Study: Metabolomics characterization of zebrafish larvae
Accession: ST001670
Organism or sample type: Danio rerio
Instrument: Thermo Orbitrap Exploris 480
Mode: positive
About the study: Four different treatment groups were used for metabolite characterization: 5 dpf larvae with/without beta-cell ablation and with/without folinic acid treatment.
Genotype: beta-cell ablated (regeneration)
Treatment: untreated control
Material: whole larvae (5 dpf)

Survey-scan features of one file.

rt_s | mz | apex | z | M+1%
416 | 119.082 | 3.9e5 | - | -
416 | 357.113 | 2.0e5 | - | -
416 | 224.092 | 1.4e5 | - | -
416 | 461.261 | 1.1e5 | - | -
416 | 307.177 | 1.1e5 | - | -
416 | 353.120 | 9.2e4 | - | -
417 | 177.078 | 6.2e5 | - | -
417 | 256.141 | 3.5e5 | - | -
417 | 316.161 | 2.1e5 | - | -
417 | 385.135 | 2.1e5 | - | -
417 | 498.243 | 1.6e5 | - | -
417 | 367.129 | 1.3e5 | - | -
417 | 176.075 | 1.2e5 | - | -
417 | 385.183 | 1.2e5 | - | -
417 | 224.125 | 1.1e5 | - | -
417 | 258.026 | 1.1e5 | - | -
417 | 200.197 | 9.6e4 | - | -
417 | 481.179 | 6.6e4 | - | -
417 | 120.066 | 6.5e4 | - | -
417 | 160.097 | 6.7e5 | - | -
417 | 417.151 | 3.5e5 | 1 | 17
417 | 363.153 | 2.2e5 | - | -
417 | 292.045 | 1.9e5 | - | -
417 | 242.051 | 1.8e5 | - | -
417 | 574.288 | 1.7e5 | 1 | 31
417 | 417.136 | 1.1e5 | - | -
417 | 351.152 | 7.7e4 | - | -
418 | 82.053 | 2.8e5 | - | -
418 | 395.168 | 2.5e5 | - | -
418 | 148.043 | 2.1e5 | - | -
418 | 247.167 | 1.2e5 | - | -
418 | 95.061 | 1.0e5 | - | -
418 | 202.072 | 9.9e4 | - | -
418 | 503.193 | 8.6e4 | - | -
418 | 175.062 | 7.9e4 | - | -
418 | 439.134 | 7.4e4 | - | -
418 | 165.065 | 6.6e4 | - | -
419 | 276.071 | 6.2e5 | 1 | 10
419 | 437.189 | 3.5e5 | - | -
419 | 196.083 | 3.2e5 | - | -
419 | 216.081 | 1.5e5 | - | -
419 | 280.078 | 1.4e5 | - | -
419 | 296.056 | 1.3e5 | - | -
419 | 378.136 | 1.2e5 | - | -
419 | 433.114 | 9.9e4 | - | -
419 | 210.062 | 2.9e5 | - | -
419 | 194.067 | 2.4e5 | - | -
419 | 501.193 | 1.9e5 | - | -
419 | 241.106 | 1.6e5 | - | -
419 | 222.098 | 1.2e5 | - | -
419 | 102.037 | 1.0e5 | - | -
419 | 459.172 | 9.0e4 | - | -
419 | 475.137 | 8.9e4 | - | -
420 | 260.076 | 1.6e5 | - | -
420 | 155.069 | 7.2e4 | - | -
421 | 247.058 | 5.8e5 | - | -
421 | 208.047 | 5.0e5 | - | -
421 | 158.012 | 1.7e5 | - | -
421 | 253.078 | 9.4e4 | - | -
421 | 182.032 | 8.4e4 | - | -
421 | 200.023 | 7.8e4 | - | -
421 | 156.072 | 6.8e5 | - | -
421 | 116.107 | 4.0e5 | - | -
421 | 379.171 | 1.5e5 | - | -
421 | 102.055 | 1.4e5 | - | -
421 | 151.058 | 1.4e5 | - | -
421 | 242.186 | 1.3e5 | - | -
421 | 249.181 | 1.3e5 | - | -
421 | 199.001 | 1.2e5 | - | -
421 | 403.140 | 1.2e5 | - | -
422 | 140.002 | 5.0e5 | - | -
422 | 233.186 | 4.1e5 | - | -
422 | 236.163 | 3.4e5 | - | -
422 | 273.121 | 2.9e5 | - | -
422 | 216.054 | 1.9e5 | - | -
422 | 450.133 | 1.4e5 | - | -
422 | 407.118 | 1.3e5 | - | -
422 | 169.093 | 1.3e5 | - | -
422 | 306.049 | 9.0e4 | - | -
422 | 346.055 | 7.5e4 | - | -
422 | 457.266 | 7.1e4 | - | -
422 | 263.196 | 7.0e4 | - | -
422 | 89.071 | 6.3e4 | - | -
423 | 119.084 | 5.4e5 | - | -
423 | 295.129 | 3.4e5 | - | -
423 | 149.060 | 2.5e5 | - | -
423 | 119.092 | 2.2e5 | - | -
423 | 162.076 | 2.1e5 | - | -
423 | 414.140 | 1.2e5 | - | -
423 | 158.068 | 7.0e4 | - | -
424 | 261.181 | 5.7e5 | 1 | 17
424 | 153.055 | 1.8e5 | - | -
424 | 329.182 | 1.2e5 | - | -
424 | 199.999 | 9.2e4 | - | -
424 | 287.062 | 7.1e4 | - | -
424 | 168.090 | 6.7e4 | - | -
424 | 382.113 | 6.5e4 | - | -
425 | 183.078 | 2.0e5 | - | -
425 | 183.062 | 1.5e5 | - | -
425 | 158.040 | 8.8e4 | - | -
425 | 220.062 | 6.9e4 | - | -
425 | 296.084 | 3.9e5 | - | -
425 | 198.068 | 1.4e5 | - | -
425 | 360.213 | 1.1e5 | - | -
425 | 436.186 | 9.3e4 | - | -
426 | 361.140 | 3.7e5 | - | -
426 | 280.049 | 1.6e5 | - | -
426 | 352.103 | 1.6e5 | - | -
426 | 91.054 | 1.3e5 | - | -
426 | 516.165 | 9.2e4 | - | -
426 | 264.072 | 7.9e4 | - | -
426 | 202.073 | 7.4e4 | - | -
427 | 148.047 | 2.2e5 | - | -
427 | 512.308 | 1.4e5 | - | -
427 | 286.107 | 1.3e5 | - | -
427 | 838.184 | 1.1e5 | - | -
427 | 169.986 | 9.0e4 | - | -
427 | 810.135 | 7.4e4 | - | -
427 | 181.080 | 6.6e4 | - | -
427 | 95.049 | 6.5e4 | - | -
427 | 192.109 | 4.3e5 | - | -
427 | 839.187 | 4.2e5 | - | -
427 | 150.113 | 2.3e5 | - | -
427 | 223.108 | 1.6e5 | - | -
427 | 193.073 | 1.2e5 | - | -
427 | 200.197 | 1.0e5 | - | -
427 | 345.043 | 1.0e5 | - | -
427 | 359.124 | 9.6e4 | - | -
427 | 217.118 | 9.5e4 | - | -
428 | 262.165 | 6.3e5 | 1 | 12
428 | 119.049 | 5.8e5 | 1 | 13
428 | 124.024 | 8.9e4 | - | -
429 | 557.126 | 5.8e5 | 1 | 19
429 | 682.140 | 2.9e5 | - | -
429 | 174.112 | 2.7e5 | - | -
429 | 82.053 | 2.6e5 | - | -
429 | 398.034 | 2.4e5 | - | -
429 | 773.077 | 2.1e5 | - | -
429 | 523.048 | 2.0e5 | - | -
429 | 107.049 | 1.4e5 | - | -
429 | 335.092 | 1.4e5 | - | -
429 | 253.118 | 1.1e5 | - | -
429 | 199.144 | 1.0e5 | - | -
429 | 413.998 | 9.3e4 | - | -
429 | 206.081 | 8.7e4 | - | -
429 | 259.139 | 7.3e4 | - | -
429 | 166.053 | 6.3e4 | - | -
429 | 183.079 | 3.8e5 | - | -
429 | 148.004 | 3.8e5 | - | -
429 | 158.154 | 2.8e5 | - | -
429 | 260.161 | 2.7e5 | - | -
429 | 281.113 | 2.6e5 | - | -
429 | 334.140 | 1.7e5 | - | -
429 | 332.182 | 1.5e5 | - | -
429 | 127.021 | 1.4e5 | - | -
429 | 807.155 | 1.3e5 | - | -
429 | 300.108 | 1.2e5 | - | -
429 | 163.978 | 1.1e5 | - | -
429 | 387.036 | 9.4e4 | - | -
429 | 247.167 | 8.1e4 | - | -
429 | 85.028 | 7.4e4 | - | -
429 | 99.092 | 6.8e4 | - | -
430 | 288.075 | 4.6e5 | - | -
430 | 795.170 | 4.5e5 | - | -
430 | 794.166 | 1.4e5 | - | -
430 | 822.230 | 1.4e5 | - | -
430 | 501.066 | 1.3e5 | - | -
430 | 564.231 | 1.3e5 | - | -
430 | 376.052 | 1.3e5 | - | -
430 | 243.134 | 1.2e5 | - | -
430 | 420.180 | 1.1e5 | - | -
430 | 562.251 | 1.1e5 | - | -
430 | 241.102 | 1.1e5 | - | -
430 | 277.103 | 1.1e5 | - | -
430 | 259.093 | 8.5e4 | - | -
430 | 300.121 | 7.0e4 | - | -
430 | 188.091 | 6.8e4 | - | -
431 | 249.115 | 5.4e5 | - | -
431 | 273.144 | 2.0e5 | - | -
431 | 555.824 | 2.0e5 | 2 | 67
431 | 358.136 | 1.9e5 | - | -
431 | 205.121 | 1.8e5 | - | -
431 | 552.106 | 1.7e5 | - | -
431 | 302.211 | 1.4e5 | - | -
431 | 318.097 | 1.1e5 | - | -
431 | 152.057 | 1.0e5 | - | -
431 | 233.077 | 8.1e4 | - | -
431 | 175.119 | 6.7e4 | - | -
431 | 378.134 | 3.0e5 | - | -
431 | 263.087 | 2.3e5 | - | -
431 | 176.055 | 1.6e5 | - | -
431 | 391.158 | 1.4e5 | - | -
431 | 198.037 | 1.0e5 | - | -
431 | 102.091 | 8.5e4 | - | -
432 | 233.150 | 6.2e5 | 1 | 10
432 | 319.100 | 5.4e5 | - | -
432 | 475.240 | 4.9e5 | 1 | 19
432 | 374.131 | 3.5e5 | - | -
432 | 302.121 | 3.0e5 | - | -
432 | 122.093 | 2.6e5 | - | -
432 | 301.089 | 2.6e5 | - | -
432 | 206.066 | 2.3e5 | - | -
432 | 76.088 | 1.9e5 | - | -
432 | 279.157 | 1.9e5 | - | -
432 | 156.032 | 1.6e5 | - | -
432 | 384.115 | 1.5e5 | - | -
432 | 205.071 | 1.5e5 | - | -
432 | 304.114 | 1.1e5 | - | -
432 | 407.118 | 1.0e5 | - | -
432 | 316.187 | 1.0e5 | - | -
432 | 122.081 | 9.4e4 | - | -
432 | 306.076 | 9.3e4 | - | -
432 | 327.130 | 8.8e4 | - | -
432 | 257.056 | 8.5e4 | - | -
432 | 228.102 | 8.4e4 | - | -
432 | 305.108 | 7.5e4 | - | -
432 | 288.065 | 6.7e4 | - | -
432 | 452.286 | 6.6e4 | - | -
432 | 300.085 | 6.4e4 | - | -
433 | 364.129 | 6.9e5 | - | -
433 | 311.124 | 5.4e5 | - | -
433 | 458.225 | 5.2e5 | 1 | 26
433 | 134.056 | 5.0e5 | - | -
433 | 165.051 | 4.8e5 | - | -
433 | 229.106 | 4.7e5 | - | -
433 | 378.205 | 4.3e5 | - | -
433 | 175.108 | 2.8e5 | - | -
433 | 318.166 | 2.3e5 | - | -
433 | 363.126 | 2.3e5 | - | -
433 | 555.278 | 2.2e5 | - | -
433 | 788.367 | 2.2e5 | - | -
433 | 215.018 | 2.1e5 | - | -
433 | 360.126 | 1.9e5 | - | -
433 | 802.383 | 1.7e5 | - | -
433 | 197.078 | 1.7e5 | - | -
433 | 304.010 | 1.6e5 | - | -
433 | 279.101 | 1.6e5 | - | -
433 | 377.242 | 1.5e5 | - | -
433 | 346.090 | 1.5e5 | - | -
433 | 346.198 | 1.4e5 | - | -
433 | 367.128 | 1.3e5 | - | -
433 | 557.151 | 1.2e5 | - | -
433 | 343.160 | 1.2e5 | - | -
433 | 530.246 | 1.2e5 | - | -
433 | 478.157 | 1.2e5 | - | -
433 | 457.112 | 1.1e5 | - | -
433 | 387.115 | 1.1e5 | - | -
433 | 117.030 | 1.0e5 | - | -
433 | 548.816 | 9.8e4 | 2 | 60
433 | 257.128 | 9.8e4 | - | -
433 | 501.229 | 9.5e4 | - | -
433 | 348.177 | 8.1e4 | - | -
433 | 318.123 | 7.8e4 | - | -
433 | 376.239 | 7.7e4 | - | -
433 | 453.198 | 7.5e4 | - | -
433 | 467.305 | 6.7e4 | - | -
433 | 377.142 | 6.6e4 | - | -
433 | 141.066 | 3.5e5 | - | -
433 | 390.187 | 2.6e5 | - | -
433 | 305.098 | 2.3e5 | - | -
433 | 461.224 | 2.1e5 | - | -
433 | 372.152 | 2.1e5 | - | -
433 | 473.224 | 1.5e5 | - | -
433 | 344.182 | 1.5e5 | - | -
433 | 523.163 | 1.2e5 | - | -
433 | 677.339 | 1.1e5 | - | -
433 | 178.059 | 1.1e5 | - | -
433 | 273.123 | 9.6e4 | - | -
433 | 565.138 | 9.4e4 | - | -
433 | 184.125 | 8.1e4 | - | -
433 | 463.216 | 6.5e4 | - | -
434 | 138.055 | 4.2e5 | - | -
434 | 304.137 | 4.1e5 | - | -
434 | 678.342 | 4.0e5 | - | -
434 | 310.113 | 3.9e5 | - | -
434 | 274.176 | 3.8e5 | - | -
434 | 358.197 | 3.3e5 | 1 | 23
434 | 556.260 | 2.9e5 | 1 | 30
434 | 213.123 | 2.6e5 | - | -
434 | 703.169 | 2.6e5 | - | -
434 | 550.241 | 1.9e5 | - | -
434 | 546.277 | 1.6e5 | - | -
434 | 292.125 | 1.4e5 | - | -
434 | 587.267 | 1.4e5 | - | -
434 | 376.172 | 1.3e5 | - | -
434 | 287.138 | 1.2e5 | - | -
434 | 401.061 | 1.0e5 | - | -
434 | 333.116 | 9.4e4 | - | -
434 | 462.220 | 8.0e4 | - | -
434 | 273.172 | 7.9e4 | - | -
434 | 477.219 | 7.5e4 | - | -
434 | 604.283 | 7.0e4 | - | -
435 | 551.245 | 4.1e5 | - | -
435 | 362.193 | 2.9e5 | - | -
435 | 190.107 | 2.3e5 | - | -
435 | 274.092 | 2.1e5 | - | -
435 | 361.082 | 1.8e5 | - | -
435 | 187.108 | 1.7e5 | - | -
435 | 723.152 | 1.5e5 | - | -
435 | 343.197 | 1.5e5 | - | -
435 | 725.169 | 1.4e5 | - | -
435 | 292.103 | 1.4e5 | - | -
435 | 842.427 | 1.2e5 | 1 | 52
435 | 419.200 | 1.2e5 | - | -
435 | 375.115 | 1.1e5 | - | -
435 | 210.062 | 1.1e5 | - | -
435 | 146.076 | 1.0e5 | - | -
435 | 302.171 | 9.4e4 | - | -
435 | 429.234 | 9.0e4 | - | -
435 | 418.129 | 8.5e4 | - | -
435 | 120.078 | 8.2e4 | - | -
435 | 731.182 | 8.2e4 | - | -
435 | 365.094 | 8.1e4 | - | -
435 | 215.103 | 7.7e4 | - | -
435 | 447.209 | 7.4e4 | - | -
435 | 334.161 | 7.2e4 | - | -
435 | 360.176 | 6.8e4 | - | -
435 | 464.274 | 6.3e4 | - | -
435 | 186.076 | 5.5e5 | 1 | 11
435 | 173.021 | 5.3e5 | - | -
435 | 121.081 | 4.9e5 | - | -
435 | 625.116 | 3.9e5 | 1 | 21
435 | 176.031 | 3.6e5 | - | -
435 | 383.122 | 3.1e5 | - | -
435 | 336.135 | 3.0e5 | - | -
435 | 213.111 | 2.8e5 | - | -
435 | 627.135 | 2.6e5 | - | -
435 | 393.137 | 2.5e5 | - | -
435 | 394.140 | 2.3e5 | - | -
435 | 75.076 | 2.1e5 | - | -
435 | 195.100 | 1.8e5 | - | -
435 | 398.141 | 1.7e5 | - | -
435 | 184.027 | 1.7e5 | - | -
435 | 630.071 | 1.6e5 | - | -
435 | 213.160 | 1.4e5 | - | -
435 | 272.161 | 1.2e5 | - | -
435 | 168.065 | 1.1e5 | - | -
435 | 346.111 | 1.0e5 | - | -
435 | 170.092 | 7.8e4 | - | -
435 | 827.178 | 7.5e4 | - | -
435 | 645.165 | 6.6e4 | - | -
435 | 144.066 | 6.4e4 | - | -
436 | 98.984 | 4.4e5 | - | -
436 | 174.015 | 4.2e5 | - | -
436 | 453.235 | 3.8e5 | - | -
436 | 276.144 | 3.4e5 | 1 | 12
436 | 414.127 | 2.5e5 | - | -
436 | 227.103 | 2.1e5 | - | -
436 | 532.262 | 1.7e5 | - | -
436 | 432.085 | 1.7e5 | - | -
436 | 245.113 | 1.6e5 | - | -
436 | 134.117 | 1.6e5 | - | -
436 | 415.058 | 1.4e5 | - | -
436 | 378.178 | 1.4e5 | - | -
436 | 297.108 | 1.3e5 | - | -
436 | 509.076 | 1.3e5 | - | -
436 | 499.282 | 1.2e5 | 2 | 80
436 | 191.042 | 1.1e5 | - | -
436 | 226.163 | 9.3e4 | - | -
436 | 391.182 | 8.6e4 | - | -
436 | 148.043 | 6.8e4 | - | -
436 | 203.103 | 6.4e4 | - | -
437 | 379.181 | 5.8e5 | - | -
437 | 615.155 | 5.4e5 | 1 | 21
437 | 324.059 | 5.2e5 | - | -
437 | 227.167 | 4.5e5 | - | -
437 | 265.085 | 3.3e5 | - | -
437 | 130.086 | 2.3e5 | - | -
437 | 176.113 | 2.3e5 | - | -
437 | 689.299 | 1.9e5 | - | -
437 | 262.086 | 1.7e5 | - | -
437 | 284.080 | 1.5e5 | - | -
437 | 414.235 | 1.2e5 | - | -
437 | 146.027 | 1.1e5 | - | -
437 | 325.043 | 9.1e4 | - | -
437 | 548.257 | 8.8e4 | - | -
437 | 164.074 | 8.2e4 | - | -
437 | 417.162 | 6.3e4 | - | -
437 | 299.100 | 5.8e5 | - | -
437 | 363.076 | 5.2e5 | - | -
437 | 246.145 | 4.6e5 | 1 | 16
437 | 375.188 | 3.6e5 | - | -
437 | 176.092 | 2.9e5 | - | -
437 | 335.064 | 2.6e5 | - | -
437 | 174.149 | 2.1e5 | - | -
437 | 303.159 | 2.0e5 | - | -
437 | 427.061 | 1.5e5 | - | -
437 | 213.054 | 1.5e5 | - | -
437 | 361.171 | 1.2e5 | - | -
437 | 146.051 | 1.1e5 | - | -
437 | 330.073 | 1.0e5 | - | -
437 | 398.203 | 1.0e5 | - | -
437 | 489.135 | 9.4e4 | - | -
437 | 191.103 | 8.4e4 | - | -
437 | 342.094 | 8.1e4 | - | -
437 | 592.188 | 7.7e4 | - | -
437 | 471.149 | 7.5e4 | - | -
437 | 244.138 | 7.2e4 | - | -
438 | 343.098 | 6.0e5 | - | -
438 | 186.059 | 5.7e5 | - | -
